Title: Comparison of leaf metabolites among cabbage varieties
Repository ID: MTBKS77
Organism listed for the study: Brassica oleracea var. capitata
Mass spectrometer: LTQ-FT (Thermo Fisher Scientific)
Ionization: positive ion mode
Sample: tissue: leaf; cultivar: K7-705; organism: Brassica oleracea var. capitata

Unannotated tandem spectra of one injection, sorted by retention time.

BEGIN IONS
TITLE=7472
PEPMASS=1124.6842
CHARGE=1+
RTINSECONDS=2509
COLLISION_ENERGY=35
863.4767 2
864.5200 3
898.4794 2
994.6206 6
995.5708 8
1037.6360 3
1038.6471 4
1065.6628 70
1066.6421 100
1067.5566 1
1095.6694 2
1096.6453 3
1105.8044 21
1106.6599 22
END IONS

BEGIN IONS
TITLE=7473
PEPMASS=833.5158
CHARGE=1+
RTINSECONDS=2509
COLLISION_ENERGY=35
317.2619 34
553.4094 13
573.4122 100
577.2024 10
599.3483 9
703.6607 9
721.4485 18
758.8760 9
801.4976 23
809.8270 52
810.5674 32
811.5648 23
815.5173 13
816.5020 10
END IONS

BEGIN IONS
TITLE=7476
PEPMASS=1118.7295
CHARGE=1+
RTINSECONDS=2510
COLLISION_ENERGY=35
623.2661 100
652.4756 27
877.3909 21
907.3350 37
915.6700 33
933.3745 28
959.8311 29
962.5808 74
1009.0220 72
1034.3813 18
1074.5631 96
1075.7159 10
1091.8029 49
1100.7109 17
END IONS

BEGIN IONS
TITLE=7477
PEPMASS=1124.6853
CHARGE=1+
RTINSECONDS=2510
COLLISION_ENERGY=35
863.4415 2
864.5272 2
898.5817 2
994.5771 7
995.5697 7
1037.6089 3
1038.6899 4
1065.6807 87
1066.6372 100
1067.6174 2
1095.6157 3
1096.7053 3
1105.7000 21
1106.6660 28
END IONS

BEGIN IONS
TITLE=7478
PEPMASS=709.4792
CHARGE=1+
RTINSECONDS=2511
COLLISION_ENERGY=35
415.2997 6
453.1387 9
467.3722 8
469.2543 3
471.3609 11
511.5987 3
523.2889 5
596.5569 14
597.4961 100
603.5028 4
610.5739 3
611.3166 26
663.3770 6
691.6307 8
END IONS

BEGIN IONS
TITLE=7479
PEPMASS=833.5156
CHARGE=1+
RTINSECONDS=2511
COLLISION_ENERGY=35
317.3325 41
422.4145 14
521.3510 12
573.4586 76
702.6630 15
745.1060 18
758.9969 19
759.9741 22
793.0577 16
800.2983 14
808.5856 26
809.7548 100
815.3585 43
823.9620 18
END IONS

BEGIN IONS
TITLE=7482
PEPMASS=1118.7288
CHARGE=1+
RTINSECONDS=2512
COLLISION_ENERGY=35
583.5894 49
667.3906 54
738.8472 100
858.7047 82
891.0840 40
910.2402 81
911.7496 31
1091.8230 23
END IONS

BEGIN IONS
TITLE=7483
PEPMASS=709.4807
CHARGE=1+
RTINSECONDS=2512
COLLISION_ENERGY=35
243.2836 2
397.0275 2
419.2961 2
453.1715 6
471.4129 2
523.5164 5
575.6458 2
596.9254 13
597.5754 100
611.4373 7
619.3110 2
629.5272 2
638.3302 4
691.5354 7
END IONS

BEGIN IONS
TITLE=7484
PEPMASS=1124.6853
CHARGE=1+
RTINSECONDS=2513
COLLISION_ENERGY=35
863.4185 2
864.5052 2
994.5483 5
995.6281 7
1037.7028 2
1038.5969 4
1062.8051 2
1065.6068 65
1066.6232 100
1067.5569 2
1095.6562 2
1096.6490 3
1105.8003 16
1106.7010 24
END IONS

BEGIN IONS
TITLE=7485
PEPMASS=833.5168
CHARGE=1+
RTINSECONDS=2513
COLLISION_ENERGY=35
317.1635 20
573.5057 100
577.3453 20
609.7185 10
687.2695 15
695.7264 14
702.3348 12
759.6977 21
808.6976 17
809.7392 52
810.5790 20
814.5775 11
815.8425 14
819.6061 8
END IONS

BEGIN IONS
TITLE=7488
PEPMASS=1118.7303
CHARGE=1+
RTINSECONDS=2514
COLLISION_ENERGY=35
527.6968 76
666.3862 13
722.5642 56
777.5754 23
779.4238 31
962.4996 100
994.7598 9
1002.6992 51
1090.2385 42
END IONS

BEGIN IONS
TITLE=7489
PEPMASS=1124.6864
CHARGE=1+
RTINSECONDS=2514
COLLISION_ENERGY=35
864.4686 2
898.6184 1
994.6155 3
995.6239 7
1037.5795 2
1038.6177 4
1062.8184 1
1065.6360 44
1066.6179 100
1067.5513 2
1095.6672 2
1096.6569 3
1105.7460 10
1106.6741 24
END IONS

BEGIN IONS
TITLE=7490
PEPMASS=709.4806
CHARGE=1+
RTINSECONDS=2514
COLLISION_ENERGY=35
277.1458 3
339.1919 2
397.2667 6
453.1392 6
467.3335 3
471.3665 4
540.5671 2
595.3909 6
597.4608 100
611.3637 14
629.3394 3
677.0735 4
691.2830 5
692.1674 3
END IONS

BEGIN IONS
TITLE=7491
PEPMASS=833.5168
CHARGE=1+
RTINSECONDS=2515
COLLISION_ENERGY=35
317.2976 54
553.2186 15
573.4678 100
577.3076 36
715.5517 18
759.2043 34
760.0231 25
778.7879 18
801.3469 32
808.6721 41
809.3616 53
810.0466 95
811.3324 20
815.1621 40
END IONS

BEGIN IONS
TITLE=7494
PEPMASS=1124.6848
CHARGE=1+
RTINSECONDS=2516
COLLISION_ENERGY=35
863.4971 3
864.5320 2
949.6086 2
994.5283 5
995.5748 6
1037.7537 3
1038.6360 3
1065.6619 75
1066.6360 100
1067.6848 2
1095.6771 2
1096.6581 4
1105.6494 16
1106.6396 25
END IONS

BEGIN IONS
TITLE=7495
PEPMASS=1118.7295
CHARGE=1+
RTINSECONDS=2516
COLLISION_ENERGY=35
486.2715 90
545.2588 56
546.2267 22
598.4366 28
656.5583 22
690.0919 35
828.6631 25
858.5394 29
901.5117 30
1091.8756 100
1100.4508 19
END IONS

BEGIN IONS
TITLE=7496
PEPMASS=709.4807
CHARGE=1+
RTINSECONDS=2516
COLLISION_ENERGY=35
313.2094 4
316.9706 3
397.1537 3
453.2474 7
467.1334 3
469.3928 3
471.2316 8
482.5240 3
579.1635 7
596.0394 4
597.4855 100
611.5738 7
629.4442 7
691.3101 12
END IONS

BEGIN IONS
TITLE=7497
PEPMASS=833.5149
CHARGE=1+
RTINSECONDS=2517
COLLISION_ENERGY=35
317.2640 70
554.0449 38
573.3241 100
577.0267 15
694.8190 15
702.6954 33
744.9999 18
802.3338 15
809.5127 52
810.2558 60
810.8613 15
815.1052 26
816.2968 16
818.0518 23
END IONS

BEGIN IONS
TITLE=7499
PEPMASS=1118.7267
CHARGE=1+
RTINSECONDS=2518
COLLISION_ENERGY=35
544.1752 42
660.4829 39
748.4215 21
763.4883 13
976.5094 9
1009.0204 8
1071.7290 36
1074.6761 29
1091.7251 100
END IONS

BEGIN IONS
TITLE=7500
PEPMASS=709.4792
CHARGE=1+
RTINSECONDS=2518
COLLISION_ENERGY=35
317.3431 2
441.5257 2
453.1671 2
471.3961 3
473.3088 2
523.3976 2
561.6187 2
575.8022 2
579.5602 2
595.5157 2
597.4581 100
611.3456 3
636.3455 1
691.3669 6
END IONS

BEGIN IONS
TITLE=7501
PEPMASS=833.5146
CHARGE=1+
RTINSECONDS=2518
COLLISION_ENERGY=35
317.2506 13
554.6565 15
555.5156 9
573.4058 100
595.0424 11
688.0701 14
702.6512 17
744.9626 9
752.5663 9
758.9494 21
809.4852 38
810.3870 33
811.2484 9
815.2659 8
END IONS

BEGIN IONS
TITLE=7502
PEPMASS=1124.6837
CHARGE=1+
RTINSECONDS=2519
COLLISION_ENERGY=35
864.4767 1
899.6505 1
994.6113 5
995.6123 7
1037.7571 2
1038.7567 3
1062.7271 2
1065.6602 63
1066.6194 100
1067.5679 3
1095.5953 2
1096.6130 4
1105.6284 14
1106.6136 25
END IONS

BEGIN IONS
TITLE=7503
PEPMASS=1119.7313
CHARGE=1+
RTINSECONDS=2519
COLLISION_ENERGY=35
654.3329 79
830.0132 100
877.6343 45
882.6583 53
979.7451 68
990.6753 76
1008.3298 38
1009.9507 77
1047.8878 39
1061.5049 77
1073.5894 42
1076.1804 42
1091.8096 53
1101.4749 76
END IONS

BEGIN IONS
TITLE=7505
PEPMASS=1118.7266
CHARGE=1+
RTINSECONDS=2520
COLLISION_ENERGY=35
588.3680 23
599.4133 93
672.4850 68
693.2483 14
782.4313 100
877.3174 83
932.9407 43
956.8195 49
1061.9111 13
1074.7568 62
1082.3184 16
1091.4978 95
1100.7006 53
END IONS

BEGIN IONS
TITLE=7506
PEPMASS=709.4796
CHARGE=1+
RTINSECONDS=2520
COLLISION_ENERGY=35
317.1406 2
467.4066 1
505.4152 1
561.2596 2
579.3029 2
597.4189 100
611.3557 3
673.5623 1
691.2305 3
END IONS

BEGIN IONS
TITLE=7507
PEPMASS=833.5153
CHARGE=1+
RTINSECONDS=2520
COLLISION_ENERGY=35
317.0883 17
335.1765 21
519.3621 15
523.3560 14
553.6157 13
573.4900 100
589.5181 21
668.5967 17
702.8313 15
704.5479 11
809.4517 77
810.5452 23
815.3851 32
824.4590 11
END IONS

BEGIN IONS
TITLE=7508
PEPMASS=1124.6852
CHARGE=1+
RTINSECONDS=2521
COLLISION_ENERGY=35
863.4865 2
864.5283 2
898.5619 2
994.5350 7
995.6187 7
1037.6458 3
1038.6251 4
1062.6310 2
1065.6758 92
1066.6233 100
1095.6216 3
1096.5945 4
1105.6335 20
1106.6316 27
END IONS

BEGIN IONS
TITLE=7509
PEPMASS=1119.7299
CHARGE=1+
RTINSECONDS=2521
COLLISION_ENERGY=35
606.3085 93
654.4031 40
719.8661 74
740.6399 75
749.7505 55
773.7538 58
910.4192 39
962.7274 100
975.7393 53
1008.7295 42
1009.5337 46
1039.3535 45
1047.0624 41
1092.1689 61
END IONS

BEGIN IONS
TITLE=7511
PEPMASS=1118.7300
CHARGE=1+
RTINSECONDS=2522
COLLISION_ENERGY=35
634.3237 56
735.5749 54
776.2335 47
795.1006 69
908.4342 100
948.6344 51
964.1525 41
1005.6233 33
1008.7771 54
1075.4862 44
1088.6213 98
1090.5479 76
1091.5740 86
1101.8297 43
END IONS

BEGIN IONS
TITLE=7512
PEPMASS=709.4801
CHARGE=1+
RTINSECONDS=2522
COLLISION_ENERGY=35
453.2953 1
471.0718 1
541.6614 1
561.5478 3
579.6611 2
597.4249 100
611.3218 4
691.3213 3
END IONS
